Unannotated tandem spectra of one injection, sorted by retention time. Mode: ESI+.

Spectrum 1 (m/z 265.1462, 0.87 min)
m/z 131.0599 ... 35.3, 132.0701 ... 21.6, 133.0745 ... 19.9, 145.0782 ... 52.9, 157.0739 ... 13.9, 159.0961 ... 15.2, 173.0742 ... 14.5, 185.0703 ... 22.4, 199.1236 ... 38.9, 201.1067 ... 19.8, 229.1355 ... 100.0, 230.1352 ... 25.3, 245.0933 ... 18.9, 247.1517 ... 15.6

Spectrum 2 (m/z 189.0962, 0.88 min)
m/z 104.0492 ... 12.9, 118.0506 ... 7.9, 119.0590 ... 10.8, 131.0607 ... 100.0, 132.0687 ... 60.0, 133.0720 ... 8.1, 145.0751 ... 43.5, 146.0824 ... 16.8, 147.0907 ... 11.2, 152.0055 ... 7.6, 157.0715 ... 13.5, 171.0926 ... 12.9, 173.0725 ... 21.3, 173.1077 ... 31.8

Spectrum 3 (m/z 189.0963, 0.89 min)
m/z 104.0465 ... 6.4, 119.0583 ... 11.9, 120.0620 ... 4.7, 131.0602 ... 100.0, 132.0677 ... 57.1, 133.0740 ... 8.3, 145.0751 ... 56.6, 146.0821 ... 6.7, 156.0677 ... 10.6, 157.0754 ... 5.5, 158.0840 ... 7.8, 171.0926 ... 7.6, 173.0729 ... 15.1, 173.1077 ... 21.0

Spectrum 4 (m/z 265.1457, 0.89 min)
m/z 131.0609 ... 29.1, 132.0693 ... 25.5, 133.0750 ... 31.3, 145.0769 ... 60.6, 159.0898 ... 14.5, 161.0688 ... 28.3, 183.0936 ... 13.8, 199.1232 ... 47.1, 201.1066 ... 14.5, 211.1231 ... 24.9, 229.1343 ... 100.0, 230.1417 ... 12.6, 245.0915 ... 22.0, 247.1438 ... 20.2

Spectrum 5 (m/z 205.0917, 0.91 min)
m/z 131.0606 ... 18.3, 132.0684 ... 24.2, 133.0728 ... 3.6, 159.0930 ... 100.0, 160.0952 ... 9.8, 187.0883 ... 43.6, 188.0901 ... 5.0

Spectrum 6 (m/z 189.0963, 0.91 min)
m/z 104.0468 ... 9.8, 119.0591 ... 15.3, 131.0604 ... 100.0, 132.0679 ... 77.5, 133.0712 ... 9.0, 145.0762 ... 48.9, 146.0811 ... 13.7, 156.0686 ... 12.6, 157.0743 ... 6.1, 158.0844 ... 9.1, 159.0921 ... 31.9, 160.0960 ... 7.7, 171.0920 ... 11.5, 173.1076 ... 20.5

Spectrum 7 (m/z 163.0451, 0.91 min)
m/z 90.0319 ... 8.3, 117.0442 ... 40.8, 118.0485 ... 5.9, 145.0396 ... 100.0, 146.0427 ... 10.6

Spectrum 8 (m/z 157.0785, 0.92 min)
m/z 98.9735 ... 96.5, 104.0524 ... 43.7, 107.0101 ... 48.3, 118.0527 ... 55.2, 119.0595 ... 80.5, 130.0655 ... 40.2, 130.9083 ... 56.3, 131.0591 ... 100.0, 142.9597 ... 35.6, 143.0667 ... 68.9, 147.9724 ... 34.5

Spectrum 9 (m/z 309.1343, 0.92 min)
m/z 131.0623 ... 35.5, 132.0702 ... 26.4, 133.0747 ... 37.2, 145.0771 ... 30.5, 161.0708 ... 28.0, 183.0907 ... 43.8, 198.1154 ... 42.0, 199.1207 ... 59.2, 201.1050 ... 24.5, 227.1176 ... 58.5, 245.1274 ... 27.1, 273.1251 ... 100.0, 291.1366 ... 65.8, 309.1385 ... 61.7

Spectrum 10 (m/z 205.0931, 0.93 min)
m/z 119.0600 ... 3.9, 131.0612 ... 21.9, 132.0688 ... 33.7, 133.0731 ... 4.1, 159.0934 ... 100.0, 160.0955 ... 11.8, 187.0883 ... 40.9, 188.0901 ... 4.7

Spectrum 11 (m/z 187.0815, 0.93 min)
m/z 104.0504 ... 3.4, 119.0601 ... 8.4, 131.0598 ... 56.2, 132.0680 ... 47.4, 133.0658 ... 6.2, 145.0404 ... 3.6, 145.0753 ... 14.3, 146.0817 ... 5.4, 157.0776 ... 6.1, 158.0823 ... 7.9, 159.0922 ... 100.0, 160.0951 ... 18.0, 161.1088 ... 3.3, 171.0898 ... 5.5

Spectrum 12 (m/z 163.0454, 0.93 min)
m/z 90.0316 ... 6.2, 117.0443 ... 58.1, 118.0471 ... 5.3, 145.0394 ... 100.0, 146.0420 ... 3.7, 161.1100 ... 3.9

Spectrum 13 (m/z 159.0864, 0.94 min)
m/z 102.9978 ... 32.9, 104.0588 ... 46.1, 112.0244 ... 30.9, 117.0449 ... 44.7, 119.0607 ... 100.0, 128.0188 ... 43.4, 132.0667 ... 91.5, 133.0756 ... 30.9, 143.0590 ... 58.5, 145.0411 ... 36.8, 145.0706 ... 66.5, 146.0820 ... 30.9, 157.0108 ... 32.9, 157.0765 ... 38.2

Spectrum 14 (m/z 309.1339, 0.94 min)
m/z 109.0725 ... 30.2, 132.0663 ... 52.6, 133.0729 ... 40.1, 145.0755 ... 56.5, 159.0608 ... 24.5, 161.0748 ... 23.7, 173.0508 ... 23.4, 189.1039 ... 27.3, 199.1234 ... 30.2, 227.1184 ... 44.8, 245.1292 ... 32.5, 255.1093 ... 44.5, 273.1231 ... 100.0, 291.1324 ... 40.6

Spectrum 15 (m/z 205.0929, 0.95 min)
m/z 131.0609 ... 19.8, 132.0687 ... 30.8, 133.0735 ... 3.8, 145.0768 ... 3.6, 159.0935 ... 100.0, 160.0956 ... 11.9, 187.0883 ... 50.8, 188.0910 ... 5.3

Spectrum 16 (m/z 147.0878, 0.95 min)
m/z 119.0603 ... 9.8, 131.0606 ... 41.6, 132.0686 ... 100.0, 133.0712 ... 6.5, 145.0760 ... 6.7

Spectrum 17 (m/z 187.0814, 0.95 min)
m/z 91.0602 ... 3.3, 104.0470 ... 5.5, 119.0577 ... 8.7, 122.0201 ... 3.1, 128.0188 ... 3.2, 131.0600 ... 36.1, 132.0675 ... 37.7, 133.0735 ... 8.7, 145.0763 ... 6.6, 146.0851 ... 4.6, 156.0678 ... 3.8, 158.0863 ... 4.1, 159.0925 ... 100.0, 160.0937 ... 15.5

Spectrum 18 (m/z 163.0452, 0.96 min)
m/z 55.8966 ... 5.3, 90.0341 ... 12.8, 109.9888 ... 5.5, 114.0551 ... 6.1, 117.0439 ... 68.0, 119.0560 ... 6.3, 120.0663 ... 6.1, 131.8928 ... 5.3, 132.0659 ... 7.1, 135.0567 ... 6.9, 145.0398 ... 100.0, 145.0771 ... 14.0, 146.0438 ... 22.4, 146.0842 ... 5.6

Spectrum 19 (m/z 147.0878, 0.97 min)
m/z 119.0604 ... 14.1, 131.0609 ... 51.6, 132.0690 ... 100.0, 133.0714 ... 8.9, 145.0768 ... 5.4

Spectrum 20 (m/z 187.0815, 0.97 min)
m/z 49.0288 ... 3.5, 94.0618 ... 3.4, 104.0499 ... 7.5, 109.0752 ... 5.4, 119.0614 ... 5.5, 131.0601 ... 52.6, 132.0681 ... 49.4, 133.0736 ... 4.5, 142.0624 ... 4.8, 145.0766 ... 10.0, 146.0842 ... 5.4, 157.0765 ... 3.6, 159.0908 ... 100.0, 160.0938 ... 11.1

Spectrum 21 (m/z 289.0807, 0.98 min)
m/z 113.9618 ... 27.0, 119.0162 ... 25.7, 131.0677 ... 27.5, 133.0792 ... 36.5, 145.0769 ... 27.9, 147.0876 ... 32.9, 149.9553 ... 36.0, 172.9875 ... 26.6, 183.0980 ... 43.7, 187.0814 ... 25.7, 189.0457 ... 38.7, 213.1045 ... 45.5, 231.0815 ... 100.0, 271.1451 ... 27.9

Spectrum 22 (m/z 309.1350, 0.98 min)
m/z 131.0622 ... 67.1, 132.0697 ... 83.1, 133.0702 ... 38.4, 145.0722 ... 24.8, 198.1128 ... 28.7, 199.1197 ... 44.3, 227.1177 ... 100.0, 245.1262 ... 44.0, 255.0789 ... 21.5, 256.1153 ... 27.0, 273.1261 ... 91.8, 289.1231 ... 32.9, 291.1338 ... 42.7, 307.1238 ... 26.7

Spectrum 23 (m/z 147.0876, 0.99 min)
m/z 119.0606 ... 11.8, 131.0610 ... 53.5, 132.0689 ... 100.0, 133.0714 ... 9.0, 145.0761 ... 4.0

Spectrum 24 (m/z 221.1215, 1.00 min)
m/z 119.0593 ... 45.9, 131.0601 ... 100.0, 132.0684 ... 91.6, 133.0727 ... 28.7, 145.0758 ... 83.5, 157.0762 ... 39.4, 158.0822 ... 30.4, 159.0931 ... 92.6, 169.0751 ... 29.2, 172.0977 ... 50.2, 173.1074 ... 90.0, 175.0915 ... 70.9, 185.1083 ... 68.0, 203.1186 ... 26.6

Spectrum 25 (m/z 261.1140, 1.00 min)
m/z 98.9740 ... 55.6, 131.0581 ... 35.2, 132.0688 ... 20.4, 145.0773 ... 31.8, 157.0769 ... 38.6, 159.0917 ... 100.0, 160.0916 ... 19.2, 174.1045 ... 32.1, 175.1025 ... 19.7, 183.0910 ... 26.5, 197.1131 ... 20.8, 199.1210 ... 20.8, 203.0825 ... 33.3, 227.1146 ... 30.8

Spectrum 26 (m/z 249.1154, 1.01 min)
m/z 119.0575 ... 6.8, 131.0610 ... 14.8, 132.0680 ... 6.7, 145.0770 ... 10.4, 146.0896 ... 7.1, 169.0778 ... 17.0, 170.0845 ... 39.0, 171.0892 ... 11.0, 185.1084 ... 100.0, 186.1150 ... 16.7, 213.1039 ... 45.0, 214.1066 ... 6.2, 229.1330 ... 9.2, 231.1158 ... 24.6

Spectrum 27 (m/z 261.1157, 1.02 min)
m/z 98.9735 ... 33.9, 119.0603 ... 36.5, 131.0595 ... 54.4, 132.0680 ... 76.8, 145.0792 ... 29.8, 157.0758 ... 32.3, 159.0938 ... 63.6, 174.1022 ... 49.7, 185.1061 ... 43.0, 199.1238 ... 96.8, 216.1134 ... 30.8, 227.1199 ... 100.0, 228.1177 ... 36.7, 245.1307 ... 64.0

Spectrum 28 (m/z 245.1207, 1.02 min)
m/z 131.0588 ... 68.7, 132.0686 ... 83.8, 143.0393 ... 59.2, 145.0775 ... 61.5, 161.0482 ... 73.7, 170.0827 ... 59.2, 183.0943 ... 65.4, 199.1220 ... 84.4, 205.0377 ... 50.9, 209.1031 ... 50.3, 211.1212 ... 47.5, 227.1174 ... 82.7, 229.0969 ... 55.3, 229.1327 ... 100.0

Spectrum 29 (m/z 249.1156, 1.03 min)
m/z 131.0615 ... 32.5, 132.0652 ... 16.6, 145.0754 ... 28.2, 159.0932 ... 15.5, 169.0753 ... 13.0, 170.0851 ... 56.6, 171.0915 ... 23.0, 173.0718 ... 36.6, 185.1078 ... 100.0, 186.1102 ... 19.1, 187.1247 ... 19.2, 211.1225 ... 13.2, 213.1042 ... 90.2, 231.1137 ... 30.2

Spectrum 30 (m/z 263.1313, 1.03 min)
m/z 131.0601 ... 51.8, 132.0682 ... 34.6, 133.0750 ... 22.1, 159.0925 ... 28.6, 174.1034 ... 13.6, 183.0925 ... 12.6, 197.1105 ... 25.8, 199.1235 ... 87.1, 200.1275 ... 12.7, 201.1026 ... 12.5, 209.1100 ... 15.7, 227.1191 ... 100.0, 245.1294 ... 69.5, 246.1333 ... 11.2

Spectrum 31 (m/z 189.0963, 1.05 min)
m/z 104.0495 ... 6.6, 118.0492 ... 9.9, 119.0601 ... 65.5, 131.0600 ... 58.9, 132.0672 ... 28.8, 133.0739 ... 12.3, 145.0383 ... 9.7, 145.0762 ... 100.0, 146.0774 ... 6.9, 157.0736 ... 6.4, 160.0966 ... 6.6, 173.0710 ... 7.6, 173.1079 ... 23.7, 174.1060 ... 6.7

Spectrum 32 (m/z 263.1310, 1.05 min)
m/z 131.0597 ... 54.6, 132.0673 ... 37.6, 133.0735 ... 25.8, 145.0767 ... 18.6, 159.0920 ... 19.7, 173.0707 ... 39.4, 175.0825 ... 18.7, 183.0918 ... 22.5, 191.0828 ... 25.9, 197.1099 ... 19.7, 199.1228 ... 100.0, 227.1183 ... 85.5, 228.1190 ... 19.9, 245.1288 ... 85.7

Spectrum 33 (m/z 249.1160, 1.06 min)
m/z 131.0601 ... 46.2, 132.0680 ... 27.8, 145.0764 ... 40.9, 157.0758 ... 17.3, 159.0924 ... 23.7, 169.0756 ... 18.6, 170.0821 ... 29.2, 171.0910 ... 25.6, 173.0697 ... 100.0, 183.0916 ... 23.0, 185.1083 ... 69.5, 187.1248 ... 17.8, 213.1033 ... 65.2, 231.1136 ... 37.5

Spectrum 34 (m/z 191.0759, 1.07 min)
m/z 104.0483 ... 9.9, 119.0605 ... 6.4, 131.0606 ... 100.0, 132.0674 ... 32.9, 145.0759 ... 20.8, 173.1059 ... 4.2

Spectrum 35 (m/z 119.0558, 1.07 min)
m/z 64.0344 ... 9.0, 91.0352 ... 7.4, 91.8663 ... 5.3, 92.0468 ... 11.4, 93.0516 ... 5.5, 104.0479 ... 4.5, 119.0592 ... 100.0

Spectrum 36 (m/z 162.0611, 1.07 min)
m/z 84.8812 ... 12.5, 90.0304 ... 8.8, 102.9776 ... 10.0, 117.0437 ... 54.1, 118.0504 ... 9.0, 119.0674 ... 10.8, 130.0428 ... 10.4, 131.0612 ... 17.5, 132.0679 ... 35.0, 143.0547 ... 9.4, 144.0561 ... 100.0, 145.0413 ... 29.6, 145.0770 ... 34.2, 147.0930 ... 11.0

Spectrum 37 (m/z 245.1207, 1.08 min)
m/z 109.0689 ... 38.2, 131.0611 ... 47.6, 132.0695 ... 39.5, 133.0746 ... 27.6, 145.0769 ... 43.4, 159.0532 ... 21.3, 159.0926 ... 100.0, 183.0903 ... 22.1, 187.0871 ... 76.9, 199.1215 ... 36.3, 209.1102 ... 30.0, 227.1175 ... 40.5, 229.1373 ... 20.8, 230.0996 ... 25.8

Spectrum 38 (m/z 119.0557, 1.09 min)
m/z 50.0423 ... 28.6, 88.0862 ... 18.3, 90.0343 ... 19.4, 91.0420 ... 26.3, 92.0486 ... 100.0, 93.0366 ... 24.6, 93.0548 ... 28.6, 94.0638 ... 25.7, 100.9955 ... 27.4, 102.0402 ... 24.6, 104.0492 ... 53.7, 104.0683 ... 14.3, 105.0546 ... 23.4

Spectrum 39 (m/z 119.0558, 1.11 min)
m/z 65.9099 ... 5.9, 92.0487 ... 22.5, 93.0538 ... 2.8, 94.0622 ... 6.6, 102.0313 ... 3.6, 104.0452 ... 4.2, 105.0545 ... 4.4, 108.0453 ... 4.0, 117.0414 ... 3.9, 119.0587 ... 100.0

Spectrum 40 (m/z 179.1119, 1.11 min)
m/z 107.0609 ... 36.3, 115.0519 ... 62.0, 117.0695 ... 53.5, 119.0634 ... 42.0, 132.0732 ... 24.4, 132.0776 ... 26.0, 135.0545 ... 41.0, 143.0754 ... 51.1, 144.0805 ... 65.9, 147.0630 ... 35.8, 150.0942 ... 30.6, 159.0922 ... 100.0, 160.0947 ... 27.7, 177.1036 ... 49.6

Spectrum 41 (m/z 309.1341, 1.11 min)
m/z 95.0467 ... 31.2, 129.0554 ... 34.4, 132.0668 ... 34.4, 143.0357 ... 33.9, 145.0752 ... 98.4, 146.0839 ... 34.4, 147.0577 ... 39.2, 161.0515 ... 32.6, 171.0949 ... 42.9, 172.0996 ... 100.0, 209.1091 ... 31.4, 227.1190 ... 92.9, 255.1128 ... 42.9, 273.1238 ... 91.1

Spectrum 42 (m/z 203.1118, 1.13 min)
m/z 119.0578 ... 9.2, 131.0610 ... 21.2, 132.0681 ... 30.0, 133.0756 ... 100.0, 134.0795 ... 15.7, 145.0758 ... 56.9, 146.0816 ... 15.1, 157.0777 ... 5.1, 159.0912 ... 73.3, 160.0962 ... 10.1, 169.0807 ... 4.9, 185.1085 ... 22.5, 186.1107 ... 5.6, 187.0872 ... 29.9

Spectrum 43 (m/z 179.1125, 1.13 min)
m/z 108.0418 ... 43.6, 115.0549 ... 64.3, 117.0677 ... 94.1, 120.0448 ... 52.2, 130.0639 ... 70.4, 131.0599 ... 47.2, 132.0681 ... 73.5, 134.0852 ... 64.5, 135.0541 ... 58.1, 144.0803 ... 68.5, 145.0387 ... 31.3, 145.0758 ... 32.1, 150.0968 ... 29.1, 159.0916 ... 100.0

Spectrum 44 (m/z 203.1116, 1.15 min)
m/z 119.0604 ... 28.0, 131.0609 ... 34.9, 132.0664 ... 37.2, 133.0766 ... 85.8, 134.0815 ... 12.6, 145.0109 ... 12.6, 145.0763 ... 47.5, 157.0775 ... 20.5, 159.0924 ... 100.0, 160.0970 ... 20.1, 183.0948 ... 16.7, 185.1087 ... 14.8, 187.0879 ... 37.6, 187.1187 ... 17.0

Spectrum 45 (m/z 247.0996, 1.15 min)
m/z 119.0599 ... 100.0, 131.0596 ... 56.4, 132.0672 ... 73.4, 157.0791 ... 42.6, 175.0875 ... 38.6, 183.0920 ... 27.4, 189.1039 ... 28.2, 199.1219 ... 32.5, 201.1041 ... 95.4, 211.1210 ... 39.6, 227.1183 ... 40.0, 229.0970 ... 59.0, 229.1343 ... 38.1, 245.1307 ... 74.0

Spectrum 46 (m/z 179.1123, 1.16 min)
m/z 115.0534 ... 24.0, 117.0719 ... 12.0, 118.0549 ... 12.4, 118.0706 ... 17.2, 119.0588 ... 18.7, 120.0648 ... 13.2, 130.0620 ... 14.5, 131.0592 ... 21.9, 132.0661 ... 19.3, 144.0778 ... 18.9, 145.0798 ... 16.2, 159.0927 ... 100.0, 160.0962 ... 17.5, 177.1032 ... 13.7

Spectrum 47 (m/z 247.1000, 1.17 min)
m/z 119.0588 ... 93.5, 131.0604 ... 96.9, 132.0687 ... 61.8, 133.0747 ... 39.8, 145.0758 ... 47.1, 147.0579 ... 36.4, 159.0919 ... 42.7, 169.0779 ... 36.4, 175.0850 ... 47.1, 183.0924 ... 35.6, 187.1248 ... 35.4, 201.1032 ... 100.0, 227.1163 ... 60.4, 245.1300 ... 62.1

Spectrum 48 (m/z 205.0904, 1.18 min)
m/z 116.0581 ... 12.9, 131.0612 ... 30.0, 132.0679 ... 38.2, 133.0765 ... 28.3, 134.0816 ... 17.8, 145.0758 ... 62.3, 146.0822 ... 12.2, 155.0608 ... 12.0, 157.0779 ... 14.9, 159.0923 ... 100.0, 160.0963 ... 12.8, 169.0748 ... 12.9, 187.0886 ... 56.2, 203.1133 ... 16.1

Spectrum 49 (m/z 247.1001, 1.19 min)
m/z 131.0595 ... 59.6, 132.0672 ... 81.5, 133.0710 ... 28.6, 145.0752 ... 27.7, 157.0779 ... 29.5, 159.0902 ... 56.2, 171.0918 ... 36.2, 183.0960 ... 40.4, 185.1051 ... 49.1, 201.1018 ... 100.0, 202.1062 ... 35.2, 227.1163 ... 44.8, 229.1365 ... 32.6, 231.1193 ... 37.9

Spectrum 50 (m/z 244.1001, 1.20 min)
m/z 98.9734 ... 24.4, 109.0728 ... 25.5, 131.0590 ... 48.3, 132.0684 ... 100.0, 133.0754 ... 32.8, 145.0775 ... 91.8, 171.0927 ... 32.8, 183.0817 ... 28.3, 198.1050 ... 32.3, 199.0848 ... 29.4, 201.1036 ... 33.6, 226.0969 ... 52.5, 227.1140 ... 80.6, 229.1001 ... 30.4

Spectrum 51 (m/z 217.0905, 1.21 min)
m/z 104.0466 ... 7.7, 131.0603 ... 51.1, 132.0684 ... 98.4, 133.0729 ... 11.8, 145.0757 ... 7.8, 156.0689 ... 43.1, 157.0739 ... 12.7, 169.0770 ... 32.0, 170.0813 ... 10.1, 171.0926 ... 100.0, 172.0966 ... 7.4, 173.0723 ... 7.9, 199.0874 ... 45.2, 200.0878 ... 8.1

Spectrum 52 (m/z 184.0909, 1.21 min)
m/z 102.9938 ... 18.6, 105.0728 ... 14.0, 115.9510 ... 16.3, 125.0726 ... 12.7, 132.0697 ... 45.2, 141.0189 ... 12.7, 144.0674 ... 12.9, 145.0098 ... 15.5, 147.0564 ... 18.3, 156.1040 ... 100.0, 156.9535 ... 16.5, 157.1006 ... 24.0, 159.0557 ... 12.9, 159.0856 ... 12.9

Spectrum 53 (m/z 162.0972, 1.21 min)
m/z 77.9596 ... 8.7, 115.0150 ... 9.8, 117.0480 ... 9.2, 118.0505 ... 21.7, 119.0613 ... 28.7, 130.0540 ... 13.9, 131.0602 ... 16.6, 132.0639 ... 16.1, 134.0486 ... 8.8, 144.0719 ... 9.0, 145.0742 ... 100.0, 146.0739 ... 91.0, 147.0793 ... 63.5, 148.0594 ... 13.4

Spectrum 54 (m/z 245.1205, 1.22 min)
m/z 109.0713 ... 31.0, 131.0606 ... 70.8, 132.0676 ... 81.2, 133.0741 ... 38.9, 145.0763 ... 40.4, 159.0888 ... 44.4, 173.1069 ... 40.4, 183.0922 ... 42.6, 195.0874 ... 37.1, 197.1136 ... 31.3, 199.1202 ... 48.9, 201.1061 ... 60.5, 227.1192 ... 79.9, 229.1347 ... 100.0

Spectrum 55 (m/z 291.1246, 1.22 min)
m/z 131.0603 ... 50.8, 132.0692 ... 78.4, 132.9569 ... 42.7, 133.0735 ... 38.3, 145.0764 ... 40.1, 147.0926 ... 100.0, 175.0906 ... 49.2, 209.1077 ... 43.2, 229.1343 ... 37.5, 237.1046 ... 37.8, 245.1262 ... 38.5, 255.1160 ... 60.7, 271.1433 ... 41.7, 289.1525 ... 52.6

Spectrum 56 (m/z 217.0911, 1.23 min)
m/z 104.0488 ... 3.4, 131.0601 ... 54.7, 132.0687 ... 96.6, 133.0718 ... 10.6, 156.0681 ... 41.7, 157.0735 ... 6.4, 169.0769 ... 44.1, 170.0818 ... 4.9, 171.0927 ... 100.0, 172.0964 ... 9.6, 181.0758 ... 3.6, 199.0874 ... 40.3, 200.0907 ... 4.0

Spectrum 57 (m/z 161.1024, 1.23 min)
m/z 119.0601 ... 8.6, 145.0766 ... 100.0, 146.0837 ... 43.8, 147.0860 ... 3.2

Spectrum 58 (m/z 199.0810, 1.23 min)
m/z 98.9749 ... 20.3, 114.0550 ... 11.1, 114.9553 ... 6.5, 131.0613 ... 12.5, 132.0666 ... 14.0, 155.9908 ... 7.8, 156.0705 ... 18.3, 156.1033 ... 100.0, 157.0757 ... 7.8, 157.9791 ... 7.0, 169.0758 ... 9.0, 171.0918 ... 26.5, 172.0943 ... 8.0, 184.0960 ... 8.9

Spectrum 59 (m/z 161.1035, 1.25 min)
m/z 119.0604 ... 13.9, 145.0776 ... 100.0, 146.0840 ... 48.3, 147.0868 ... 4.4

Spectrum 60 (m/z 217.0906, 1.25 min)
m/z 98.9737 ... 8.6, 119.0597 ... 58.8, 131.0607 ... 32.8, 132.0683 ... 76.3, 133.0763 ... 71.0, 145.0748 ... 11.8, 156.0676 ... 29.8, 158.0956 ... 9.8, 159.0916 ... 50.6, 160.0998 ... 100.0, 169.0772 ... 28.4, 171.0926 ... 69.4, 175.1229 ... 17.5, 199.0874 ... 33.3

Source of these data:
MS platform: impact
Preparation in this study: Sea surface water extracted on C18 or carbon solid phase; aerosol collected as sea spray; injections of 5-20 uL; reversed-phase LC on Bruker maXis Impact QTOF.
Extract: aerosol headspace collection
Material: sea spray aerosol
Method: injection 10 uL
Project: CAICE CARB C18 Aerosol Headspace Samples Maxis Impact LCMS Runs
